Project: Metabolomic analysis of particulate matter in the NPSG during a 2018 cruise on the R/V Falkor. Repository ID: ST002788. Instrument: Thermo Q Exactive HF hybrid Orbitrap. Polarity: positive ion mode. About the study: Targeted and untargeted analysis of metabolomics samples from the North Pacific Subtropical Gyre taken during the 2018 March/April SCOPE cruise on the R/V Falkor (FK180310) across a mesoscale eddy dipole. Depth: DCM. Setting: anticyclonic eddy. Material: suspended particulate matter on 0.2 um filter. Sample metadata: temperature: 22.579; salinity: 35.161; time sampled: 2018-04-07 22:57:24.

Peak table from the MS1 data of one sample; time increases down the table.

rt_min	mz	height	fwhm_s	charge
5.29	173.117	6.0e4	10	-
5.29	126.091	5.5e4	7	-
5.31	167.118	7.8e4	8	-
5.31	278.196	6.9e4	14	-
5.31	200.128	6.8e4	68	-
5.31	396.037	6.8e4	10	-
5.31	362.181	6.7e4	47	-
5.31	354.212	6.4e4	24	-
5.31	256.154	6.3e4	9	-
5.32	337.205	1.1e5	323	-
5.32	101.079	7.1e4	21	-
5.32	234.077	6.3e4	14	-
5.34	414.989	5.9e4	20	-
5.35	220.118	7.7e4	16	-
5.35	117.103	7.1e4	32	-
5.37	95.024	2.1e5	536	-
5.37	169.050	8.5e4	196	-
5.37	297.049	8.3e4	8	-
5.37	189.123	7.7e4	15	-
5.37	232.118	7.1e4	19	-
5.37	182.077	7.0e4	21	-
5.37	243.207	6.4e4	15	-
5.38	139.030	2.3e5	19	-
5.38	283.283	6.4e4	7	-
5.40	140.079	6.1e4	8	-
5.41	241.143	2.3e5	471	-
5.41	290.196	2.2e5	427	-
5.41	302.160	1.4e5	315	-
5.41	315.180	1.3e5	290	-
5.41	239.164	1.1e5	318	-
5.41	494.296	7.3e4	44	-
5.43	193.122	2.7e5	480	-
5.43	420.259	1.8e5	378	-
5.43	228.092	1.4e5	11	-
5.43	192.102	1.3e5	199	-
5.43	175.112	9.4e4	336	-
5.43	182.067	8.3e4	16	-
5.43	313.201	6.0e4	7	-
5.43	140.107	5.9e4	8	-
5.43	291.144	5.5e4	9	-
5.44	229.143	2.2e5	470	-
5.44	292.212	8.3e4	80	-
5.44	319.195	8.1e4	162	-
5.44	313.143	7.4e4	22	-
5.44	354.939	6.7e4	8	-
5.44	336.326	6.6e4	16	-
5.44	147.092	6.5e4	8	-
5.44	126.091	6.5e4	6	-
5.46	267.159	1.6e5	435	-
5.46	119.992	1.5e5	19	-
5.46	295.190	1.0e5	419	-
5.46	165.988	7.6e4	16	-
5.46	140.021	7.4e4	7	-
5.46	359.206	7.2e4	4	-
5.46	343.211	7.2e4	6	-
5.46	230.175	7.0e4	54	-
5.47	119.086	2.3e5	17	-
5.47	257.138	1.9e5	471	-
5.47	360.201	1.4e5	362	-
5.47	229.107	9.7e4	471	-
5.47	271.190	9.1e4	12	-
5.47	100.025	8.4e4	93	-
5.47	184.105	7.9e4	65	-
5.47	167.118	7.1e4	7	-
5.49	151.123	1.9e5	487	-
5.49	161.096	1.2e5	417	-
5.49	404.228	1.1e5	229	-
5.49	157.170	9.5e4	60	-
5.49	182.118	9.0e4	36	-
5.49	130.050	8.5e4	5	-
5.49	159.117	8.0e4	232	-
5.49	281.138	7.6e4	145	-
5.49	259.154	7.2e4	10	-
5.49	332.243	6.2e4	8	-
5.50	276.144	2.7e5	451	-
5.50	288.180	2.7e5	443	-
5.50	209.117	2.0e5	475	-
5.50	285.170	1.8e5	272	-
5.50	255.122	1.8e5	426	-
5.50	327.179	1.2e5	372	-
5.50	261.133	1.1e5	164	-
5.50	258.170	8.5e4	70	-
5.50	339.142	5.9e4	7	-
5.52	346.186	1.3e5	329	-
5.52	231.123	1.0e5	442	-
5.52	165.127	1.0e5	447	-
5.52	399.199	9.4e4	226	-
5.52	100.937	8.9e4	13	-
5.52	338.181	7.7e4	84	-
5.52	220.118	7.4e4	8	-
5.52	452.249	7.1e4	78	-
5.52	281.175	6.6e4	4	-
5.53	84.064	1.7e5	528	-
5.53	331.175	9.3e4	242	-
5.53	354.212	8.5e4	50	-
5.53	167.154	8.4e4	39	-
5.53	139.086	8.3e4	224	-
5.53	247.166	7.1e4	15	-
5.55	436.254	1.9e5	369	-
5.55	390.249	1.4e5	371	-
5.55	197.154	1.3e5	286	-
5.55	258.134	1.3e5	474	-
5.55	177.091	1.2e5	350	-
5.55	297.169	1.2e5	423	-
5.55	242.150	1.1e5	16	-
5.55	344.207	1.1e5	84	-
5.55	432.259	1.1e5	75	-
5.55	466.265	1.1e5	42	-
5.55	448.254	1.0e5	407	-
5.55	251.164	1.0e5	336	-
5.55	275.149	9.3e4	429	-
5.55	362.181	9.1e4	10	-
5.55	122.071	9.0e4	248	-
5.55	394.207	8.4e4	108	-
5.55	379.215	7.4e4	14	-
5.55	227.091	6.6e4	7	-
5.56	244.154	2.2e5	426	-
5.56	390.212	1.3e5	69	-
5.56	266.223	1.2e5	264	-
5.56	166.098	1.2e5	456	-
5.56	286.165	1.0e5	452	-
5.56	294.952	8.3e4	10	-
5.56	279.159	7.9e4	6	-
5.56	234.077	7.2e4	8	-
5.56	385.221	6.7e4	35	-
5.58	464.286	9.2e4	21	-
5.58	387.200	8.6e4	18	-
5.58	369.189	8.5e4	236	-
5.59	87.094	2.3e5	22	-
5.59	136.112	1.6e5	515	-
5.59	394.244	1.6e5	407	-
5.59	299.148	1.3e5	386	-
5.59	172.133	1.0e5	89	-
5.59	292.212	8.2e4	11	-
5.59	184.097	6.5e4	18	-
5.61	373.093	1.6e5	189	-
5.61	167.143	9.6e4	54	-
5.61	183.113	9.6e4	327	-
5.61	163.098	6.9e4	8	-
5.64	273.170	1.0e5	123	-
5.64	406.207	7.5e4	17	-
5.65	410.239	1.4e5	251	-
5.65	118.018	6.8e4	5	-
5.67	364.197	1.7e5	288	-
5.67	86.097	1.7e5	16	-
5.67	319.194	1.2e5	9	-
5.67	357.190	1.2e5	370	-
5.67	402.248	1.1e5	260	-
5.67	152.082	8.5e4	316	-
5.67	340.197	7.7e4	11	-
5.67	278.212	6.2e4	5	-
5.69	152.057	1.3e5	28	-
5.69	366.249	9.7e4	364	-
5.70	125.082	2.1e5	12	-
5.70	285.030	1.2e5	315	-
5.70	118.154	1.2e5	10	-
5.70	327.142	9.7e4	228	-
5.70	448.291	7.9e4	12	-
5.72	301.165	1.6e5	433	-
5.72	126.104	1.6e5	15	-
5.72	438.270	1.4e5	180	-
5.72	411.989	1.4e5	28	-
5.72	311.147	1.3e5	23	-
5.72	325.201	1.3e5	103	-
5.72	337.205	1.2e5	29	-
5.72	335.190	1.1e5	236	-
5.72	253.180	9.8e4	433	-
5.72	207.102	9.1e4	411	-
5.72	62.073	9.0e4	13	-
5.72	265.143	8.7e4	11	-
5.72	105.045	8.3e4	41	-
5.72	84.081	8.3e4	13	-
5.72	382.207	7.7e4	11	-
5.73	274.165	2.5e5	451	-
5.73	283.154	2.0e5	262	-
5.73	313.163	1.5e5	388	-
5.73	404.264	1.3e5	245	-
5.73	376.196	1.2e5	256	-
5.73	332.170	1.2e5	308	-
5.73	392.264	1.1e5	361	-
5.73	100.113	1.1e5	268	-
5.73	227.302	1.1e5	11	-
5.73	73.065	1.0e5	88	-
5.73	321.210	8.8e4	18	-
5.73	322.222	8.4e4	79	-
5.73	110.105	7.1e4	5	-
5.73	317.159	6.9e4	23	-
5.75	207.138	8.8e4	342	-
5.75	153.127	8.7e4	143	-
5.75	130.050	8.6e4	10	-
5.75	221.154	8.2e4	41	-
5.75	260.186	8.1e4	59	-
5.75	103.087	7.6e4	6	-
5.76	117.756	2.3e5	19	-
5.76	118.419	2.2e5	15	-
5.76	140.068	1.3e5	20	-
5.76	163.112	1.2e5	464	-
5.78	276.196	2.6e5	473	-
5.78	302.196	2.4e5	230	-
5.78	271.154	1.8e5	453	-
5.78	110.060	1.6e5	473	-
5.78	424.254	1.5e5	46	-
5.78	269.175	1.4e5	424	-
5.78	273.133	1.3e5	186	-
5.78	329.196	1.1e5	69	-
5.78	388.233	1.1e5	169	-
5.78	363.221	1.0e5	75	-
5.78	434.239	9.8e4	430	-
5.78	226.107	9.4e4	156	-
5.78	153.102	9.4e4	355	-
5.78	462.270	8.8e4	30	-
5.78	339.179	8.7e4	6	-
5.78	287.185	8.1e4	8	-
5.78	291.163	6.2e4	6	-
5.79	350.217	2.7e5	426	-
5.79	276.181	2.4e5	438	-
5.79	176.139	2.1e5	16	-
5.79	213.149	1.9e5	471	-
5.79	366.212	1.8e5	308	-
5.79	352.197	1.7e5	402	-
5.79	406.244	1.7e5	239	-
5.79	408.259	1.6e5	375	-
5.79	338.217	1.5e5	371	-
5.79	210.113	1.5e5	306	-
5.79	422.238	1.4e5	40	-
5.79	350.181	1.4e5	310	-
5.79	343.174	1.3e5	211	-
5.79	172.097	1.3e5	112	-
5.79	450.270	1.3e5	125	-
5.79	227.212	1.2e5	396	-
5.79	241.154	1.2e5	431	-
5.79	266.160	1.1e5	128	-
5.79	294.155	1.1e5	242	-
5.79	318.227	1.1e5	413	-
5.79	454.265	1.0e5	84	-
5.79	385.184	1.0e5	197	-
5.79	253.105	9.8e4	197	-
5.79	318.155	9.5e4	374	-
5.79	420.223	9.5e4	87	-
5.79	259.118	8.8e4	135	-
5.79	268.154	8.6e4	90	-
5.79	452.249	8.4e4	22	-
5.79	343.211	8.1e4	15	-
5.79	247.166	7.9e4	13	-
5.79	147.080	7.1e4	26	-
5.79	354.940	6.6e4	16	-
5.79	127.112	6.3e4	5	-
5.81	376.233	2.8e5	423	-
5.81	243.123	2.3e5	315	-
5.81	230.139	2.0e5	435	-
5.81	382.244	2.0e5	232	-
5.81	253.143	1.9e5	452	-
5.81	408.223	1.6e5	337	-
5.81	374.217	1.6e5	55	-
5.81	310.186	1.3e5	263	-
5.81	306.155	1.3e5	316	-
5.81	434.275	1.0e5	420	-
5.81	358.222	8.6e4	120	-
5.81	374.254	8.1e4	8	-
5.81	182.154	7.6e4	10	-
5.81	137.984	7.4e4	10	-
5.81	281.174	6.9e4	5	-
5.81	203.184	6.1e4	11	-
5.82	234.077	9.4e4	11	-
5.82	278.196	9.3e4	6	-
5.82	271.190	8.6e4	62	-
5.82	290.269	7.1e4	6	-
5.82	279.160	6.7e4	7	-
5.82	71.050	5.7e4	11	-
5.84	240.123	9.4e4	36	-
5.84	214.107	7.6e4	16	-
5.84	154.081	6.8e4	10	-
5.85	181.170	2.3e5	503	-
5.85	368.228	2.3e5	169	1
5.85	125.082	2.2e5	172	-
5.85	96.081	1.1e5	155	-
5.85	216.123	8.7e4	35	-
5.85	235.133	8.3e4	18	-
5.85	151.148	8.1e4	133	-
5.87	346.222	2.0e5	426	-
5.87	308.207	1.5e5	348	-
5.87	137.046	1.4e5	25	-
5.87	378.249	1.4e5	363	-
5.87	299.185	9.7e4	249	-
5.87	426.269	8.3e4	19	-
5.87	147.092	7.9e4	120	-
5.87	137.060	7.2e4	154	-
5.87	222.149	6.8e4	56	-
5.88	105.070	2.3e5	400	-
5.88	151.087	2.0e5	434	-
5.88	311.185	1.2e5	247	-
5.88	101.080	8.5e4	38	-
5.88	315.143	7.5e4	13	-
5.88	167.118	7.4e4	10	-
5.90	289.165	1.1e5	251	-
5.90	113.071	7.9e4	35	-
5.90	355.174	6.7e4	9	-
5.90	448.290	6.2e4	9	-
5.91	136.051	2.7e5	22	-
5.91	478.301	8.2e4	11	-
5.91	315.301	7.3e4	8	-
5.91	141.054	7.1e4	6	-
5.91	173.081	5.7e4	6	-
5.93	91.030	1.1e5	431	-
5.93	126.091	6.7e4	9	-
5.95	196.133	2.0e5	40	-
5.95	330.191	1.0e5	433	-
5.95	232.118	7.9e4	86	-
5.95	359.206	6.2e4	7	-
5.96	222.134	1.8e5	23	-
5.96	300.181	8.2e4	119	-
5.96	97.040	7.0e4	9	-
5.96	185.154	6.2e4	23	-
5.96	130.050	5.8e4	21	-
5.98	141.031	1.0e5	45	-
5.99	247.166	8.2e4	48	-
6.01	143.070	9.1e4	134	-
6.01	256.154	8.7e4	16	-
6.01	107.072	8.4e4	15	-
6.01	221.117	7.4e4	21	-
6.01	362.181	7.2e4	18	-
6.01	227.091	7.1e4	23	-
6.01	169.069	6.0e4	12	-
6.01	323.187	5.5e4	5	-
6.01	288.217	5.0e4	9	-
6.02	184.133	6.7e4	17	-
6.02	228.131	6.7e4	53	-
6.02	125.045	6.0e4	15	-
6.04	93.138	9.6e4	19	-
6.04	281.174	7.2e4	6	-
6.04	230.175	6.7e4	26	-
6.04	102.128	6.6e4	11	-
6.04	90.056	6.6e4	9	-
6.04	345.190	5.8e4	10	-
6.07	317.159	6.8e4	6	-
6.08	173.117	5.7e4	8	-
6.10	127.075	2.7e5	182	-
6.10	139.143	2.6e5	21	-
6.10	112.084	9.7e4	470	-
6.10	494.296	6.7e4	15	-
6.10	343.211	5.9e4	6	-
6.11	291.163	5.9e4	10	-
6.16	313.143	6.6e4	16	-
6.16	259.154	6.1e4	12	-
6.16	84.045	5.2e4	8	-
6.17	234.134	2.4e5	475	-
6.17	187.144	9.9e4	188	-
6.17	240.123	8.7e4	89	-
6.17	188.071	7.2e4	11	-
6.17	284.149	6.9e4	27	-
6.17	362.254	6.4e4	15	-
6.17	182.081	6.2e4	25	-
6.17	102.067	6.1e4	17	-
6.17	111.067	5.9e4	32	-
6.17	71.050	5.7e4	20	-
6.19	125.060	2.9e5	486	-
6.19	176.092	2.6e5	17	-
6.19	303.155	2.0e5	20	-
6.19	184.097	7.8e4	117	-
6.19	191.089	7.8e4	16	-
6.19	139.087	7.3e4	71	-
6.19	258.170	7.2e4	17	-
6.19	208.116	7.0e4	14	-
6.20	200.128	8.0e4	129	-
6.20	167.143	7.3e4	47	-
6.20	406.207	6.4e4	15	-
6.20	336.326	5.8e4	17	-
6.23	69.045	1.4e5	505	-
6.23	73.077	8.0e4	6	-
6.25	113.071	6.4e4	37	-
6.25	317.160	4.7e4	9	-
6.26	103.087	6.9e4	34	-
6.26	119.069	5.5e4	10	-
6.28	106.066	9.0e4	149	-
6.28	354.051	7.6e4	63	-
6.28	141.054	5.0e4	13	-
6.29	157.170	7.0e4	5	-
6.29	243.159	6.2e4	9	-
6.29	110.105	5.5e4	9	-
6.29	396.037	5.3e4	12	-
6.32	147.080	7.2e4	10	-
6.32	142.123	7.1e4	21	-
6.32	205.122	6.7e4	24	-
6.32	105.045	5.4e4	7	-
6.32	464.286	5.3e4	13	-
6.38	73.532	7.1e4	19	-
6.40	225.079	1.6e5	18	-
6.40	176.128	1.2e5	26	-
6.40	142.086	5.3e4	15	-
6.40	340.197	4.8e4	6	-
6.45	81.045	1.9e5	525	-
6.45	112.087	4.9e4	13	-
6.46	179.143	8.6e4	137	-
6.46	173.117	6.8e4	12	-
6.46	97.040	5.2e4	6	-
6.48	120.972	7.3e4	36	-
6.48	288.144	6.3e4	4	-
6.48	230.175	6.0e4	10	-
6.48	140.071	5.2e4	13	-
6.49	112.051	2.1e5	23	-
